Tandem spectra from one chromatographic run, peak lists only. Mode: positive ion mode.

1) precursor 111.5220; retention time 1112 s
57.9353[5], 58.9330[4], 59.8865[5], 67.9902[24], 88.0045[83], 89.0022[58], 91.0061[18], 93.9463[6], 97.0098[43], 98.0073[36], 100.0111[100], 109.0191[5]

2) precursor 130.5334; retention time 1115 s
68.9935[3], 72.9372[3], 77.9989[26], 87.0042[100], 90.9479[3], 96.0095[7], 108.9585[2], 113.9639[29]

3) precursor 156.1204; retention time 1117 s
59.0315[6], 61.0108[1], 62.9900[6], 72.9373[1], 73.9379[1], 75.0263[4], 77.0419[42], 79.0211[1], 81.0004[5], 87.0626[6], 90.9478[2], 93.0368[14], 98.0479[1], 100.0578[4], 105.0732[100], 115.0943[7], 123.0840[3], 128.0892[11], 131.9747[1], 133.1045[30], 139.0746[1], 156.1208[5]

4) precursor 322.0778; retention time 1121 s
62.0604[2], 73.0471[8], 91.0576[11], 140.9004[2], 177.1272[2], 225.0434[3], 244.1607[2], 266.9992[26], 281.0512[18], 283.0306[15], 299.0620[100]

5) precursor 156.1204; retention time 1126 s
59.0315[8], 61.0108[1], 62.9900[6], 75.0263[4], 77.0419[38], 79.0212[1], 81.0004[5], 87.0626[7], 93.0369[14], 96.9955[1], 98.0474[2], 100.0580[3], 105.0732[100], 115.0943[7], 121.0684[1], 123.0837[1], 128.0892[13], 133.1046[26], 139.0743[1], 156.1212[6]

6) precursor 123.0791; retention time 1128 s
81.0701[26], 82.0526[73], 123.0808[100]

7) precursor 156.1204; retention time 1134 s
59.0314[6], 61.0108[1], 62.9901[5], 75.0264[3], 77.0419[43], 79.0212[1], 81.0002[4], 87.0625[5], 93.0369[14], 100.0580[3], 105.0733[100], 115.0948[5], 121.0678[3], 128.0891[12], 133.1046[27], 156.1211[6]

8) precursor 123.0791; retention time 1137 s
81.0701[10], 82.0527[100], 123.0805[33]

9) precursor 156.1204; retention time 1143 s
59.0315[6], 62.9900[5], 75.0261[4], 77.0419[38], 81.0004[4], 87.0625[6], 93.0368[12], 98.0477[3], 100.0579[3], 105.0732[100], 115.0943[4], 121.0677[2], 123.0839[2], 128.0892[12], 133.1044[31], 139.0744[2], 156.1210[4]

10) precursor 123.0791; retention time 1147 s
67.0546[4], 73.0551[4], 81.0701[7], 82.0527[100], 123.0810[20]

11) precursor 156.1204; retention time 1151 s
52.0584[1], 59.0315[13], 61.0107[2], 62.9900[3], 75.0264[3], 77.0419[36], 87.0627[8], 93.0366[9], 105.0732[100], 115.0945[2], 128.0891[3], 133.1046[29], 140.8962[2]

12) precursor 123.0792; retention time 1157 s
73.9302[5], 82.0527[100], 123.0804[48]

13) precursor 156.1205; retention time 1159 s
59.0315[6], 62.9901[4], 75.0262[3], 77.0419[37], 81.0005[5], 87.0624[6], 93.0370[12], 96.9954[1], 98.0479[4], 100.0578[3], 105.0733[100], 115.0947[4], 121.0682[2], 128.0891[11], 133.1045[28], 139.0743[3], 156.1210[4]

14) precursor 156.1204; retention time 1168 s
59.0315[6], 61.0107[1], 62.9900[5], 75.0262[3], 77.0419[40], 79.0213[2], 81.0003[4], 87.0627[7], 93.0368[13], 98.0477[5], 100.0577[3], 105.0732[100], 110.0714[3], 115.0944[5], 116.0523[1], 121.0680[3], 123.0836[1], 128.0891[12], 133.1045[29], 139.0743[3], 156.1224[4]

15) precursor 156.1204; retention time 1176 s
59.0315[7], 62.9900[5], 75.0263[3], 77.0419[38], 79.0213[2], 81.0005[3], 87.0626[7], 93.0370[13], 98.0477[9], 100.0579[3], 105.0733[100], 110.0713[4], 114.0668[2], 115.0944[4], 121.0679[1], 123.0839[2], 128.0893[10], 133.1045[27], 139.0743[7], 156.1217[4]

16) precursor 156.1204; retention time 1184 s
59.0315[6], 61.0108[2], 62.9900[4], 75.0263[3], 77.0419[38], 81.0004[4], 87.0625[6], 93.0369[12], 98.0477[11], 100.0578[2], 105.0732[100], 110.0713[4], 114.0661[2], 115.0942[4], 116.0529[1], 121.0678[2], 123.0834[2], 128.0891[12], 133.1045[26], 139.0743[8], 156.1209[3]

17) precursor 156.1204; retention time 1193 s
57.8915[3], 59.0316[14], 62.9902[3], 75.0264[6], 77.0418[27], 87.0627[6], 93.0367[13], 98.0475[13], 105.0732[100], 110.0716[2], 111.0372[3], 114.9330[3], 133.1046[25], 139.0743[10]

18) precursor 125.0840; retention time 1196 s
83.0564[17], 83.0607[18], 84.0444[36], 84.0639[22], 108.0807[27], 122.8745[19], 125.0829[100]

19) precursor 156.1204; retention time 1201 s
59.0316[15], 60.0916[2], 67.9361[2], 75.0261[4], 77.0418[37], 87.0624[12], 93.0367[11], 98.0479[4], 100.0576[3], 105.0733[100], 110.0714[3], 117.1355[3], 133.1043[32]

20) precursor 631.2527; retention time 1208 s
290.8585[6], 424.4058[6], 504.8493[6], 537.2278[23], 631.2549[100]

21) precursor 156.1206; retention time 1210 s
51.0630[3], 59.0316[18], 62.9900[3], 70.9046[3], 77.0419[45], 93.0369[4], 98.0478[4], 105.0733[100], 112.9344[3], 115.0944[3], 128.0885[4], 133.1043[27]

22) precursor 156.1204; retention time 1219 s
58.0656[3], 59.0315[7], 75.0265[4], 77.0419[32], 87.0625[6], 88.0246[3], 93.0370[12], 98.0476[13], 103.1202[3], 105.0733[100], 110.0717[4], 115.0940[4], 128.0898[4], 133.1046[38], 139.0744[5]

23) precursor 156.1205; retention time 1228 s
51.9600[3], 59.0315[14], 62.9902[3], 77.0419[30], 87.0625[4], 93.0370[5], 95.0614[3], 98.0476[24], 105.0733[100], 133.1047[28], 139.0742[17]

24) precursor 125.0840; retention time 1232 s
83.0607[12], 84.0447[71], 108.0810[12], 125.0833[100]

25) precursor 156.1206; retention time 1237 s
57.0215[1], 59.0315[6], 61.0109[1], 62.9900[4], 69.0450[3], 70.0653[1], 75.0263[4], 77.0419[40], 81.0004[4], 87.0626[6], 93.0368[13], 98.0476[11], 100.0578[4], 105.0733[100], 110.0715[4], 114.0662[1], 115.0945[5], 121.0681[1], 128.0892[13], 133.1045[26], 139.0743[8], 156.1214[5]

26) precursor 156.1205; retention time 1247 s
59.0317[13], 62.9900[3], 63.9295[3], 69.0451[3], 75.0262[7], 77.0419[31], 87.0626[5], 98.0475[28], 105.0732[100], 110.0716[6], 114.0665[3], 133.0951[4], 133.1042[24], 139.0742[19]

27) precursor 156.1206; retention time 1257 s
59.0316[9], 77.0420[28], 87.0625[4], 93.0371[5], 98.0479[6], 105.0733[100], 110.0713[9], 114.0664[4], 128.0893[5], 133.1047[28]

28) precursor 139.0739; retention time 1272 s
51.0180[4], 57.0213[12], 58.0290[5], 58.9466[4], 61.0283[4], 87.9240[5], 96.0555[5], 98.0477[100], 139.0748[10]

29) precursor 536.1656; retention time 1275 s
73.0470[51], 91.0576[54], 149.0452[18], 167.0561[40], 180.0302[3], 225.0431[7], 227.0226[3], 235.1387[3], 239.0947[5], 251.0068[3], 266.9990[20], 281.0519[17], 283.0305[17], 299.0616[100], 344.9766[19], 359.0281[7], 406.2085[4], 415.0365[30], 503.1068[40], 519.1418[40], 536.1666[69]

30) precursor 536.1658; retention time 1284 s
73.0469[34], 75.9224[2], 91.0575[73], 91.8674[2], 146.8603[2], 149.0448[15], 167.0555[48], 225.0425[12], 239.0963[4], 266.9991[28], 281.0522[10], 283.0284[20], 285.0105[3], 299.0616[100], 344.9773[17], 359.0291[10], 388.1663[3], 415.0354[20], 436.3453[2], 503.1082[38], 519.0659[3], 519.1376[30], 536.1661[65]

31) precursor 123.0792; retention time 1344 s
50.1592[14], 81.1074[16], 82.0526[100], 113.5853[18]

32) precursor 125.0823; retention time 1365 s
53.9494[3], 60.9581[33], 72.0091[4], 81.0145[17], 84.0115[5], 84.0447[57], 90.0197[14], 102.0220[24], 120.0330[5], 125.0824[100]

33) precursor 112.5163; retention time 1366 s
55.0083[6], 71.9519[6], 89.0021[100], 90.0008[15], 98.0074[53], 99.0060[7], 101.0479[7]

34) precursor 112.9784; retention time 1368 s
61.9283[3], 64.0629[2], 68.8876[2], 71.9520[17], 80.0426[3], 80.9956[5], 90.0009[100], 99.0061[53], 108.0114[5]

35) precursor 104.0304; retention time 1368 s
60.9581[100], 72.0092[14], 81.0145[40], 90.0197[19]

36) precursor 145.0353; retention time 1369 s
60.9581[5], 60.9869[7], 62.9294[34], 72.0091[5], 78.9972[9], 80.9928[6], 81.0146[12], 90.0199[5], 97.0078[9], 99.0036[4], 103.9555[6], 104.0086[6], 121.9664[73], 122.0195[100], 145.0354[5]

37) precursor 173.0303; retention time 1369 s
60.9868[4], 78.9972[4], 80.9927[10], 88.0140[1], 97.0078[3], 99.0035[27], 104.0088[13], 108.9881[3], 122.0194[72], 126.9983[2], 132.0039[30], 145.0360[1], 150.0144[100], 173.0304[2]

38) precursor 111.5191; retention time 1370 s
52.9804[5], 61.9278[4], 67.9902[9], 69.0768[4], 75.0059[4], 78.9989[6], 79.9969[8], 88.0044[100], 89.0021[77], 97.0098[50], 98.0075[41], 100.0117[26]

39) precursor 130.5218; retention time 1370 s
51.9403[1], 66.9966[2], 67.9351[20], 68.9429[2], 68.9521[1], 68.9937[5], 72.9374[4], 74.9976[1], 76.0016[9], 77.9989[22], 85.0070[57], 85.9455[1], 87.0042[100], 90.9477[2], 94.0122[5], 96.0094[7], 108.0230[2], 108.9589[2], 110.0201[1], 113.9638[28], 118.9426[1], 126.9722[31], 128.9512[2], 128.9643[2]

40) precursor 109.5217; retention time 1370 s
54.9380[2], 56.9874[3], 60.0264[1], 61.9099[1], 65.9925[27], 71.9404[21], 74.9978[100], 77.9989[9], 84.0030[21], 86.0066[2], 87.0042[55], 89.0083[20], 89.9510[4], 96.0092[4], 98.0137[45], 107.9613[2]

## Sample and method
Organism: Camellia sinensis
Acquired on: Thermo Q-Exactive Focus
Preparation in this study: Tea extracts and fungal cultures analysed by LC-MS/MS on a Thermo Q-Exactive Focus; technical injections of each product.
Material: dark tea leaves
Time: 1 years storage
Treatment: Dark brick tea
Factory: Hunan Baishaxi Tea Factory Co. Ltd
Data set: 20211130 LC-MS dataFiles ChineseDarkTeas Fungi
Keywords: Chinese dark teas, fungi
Repository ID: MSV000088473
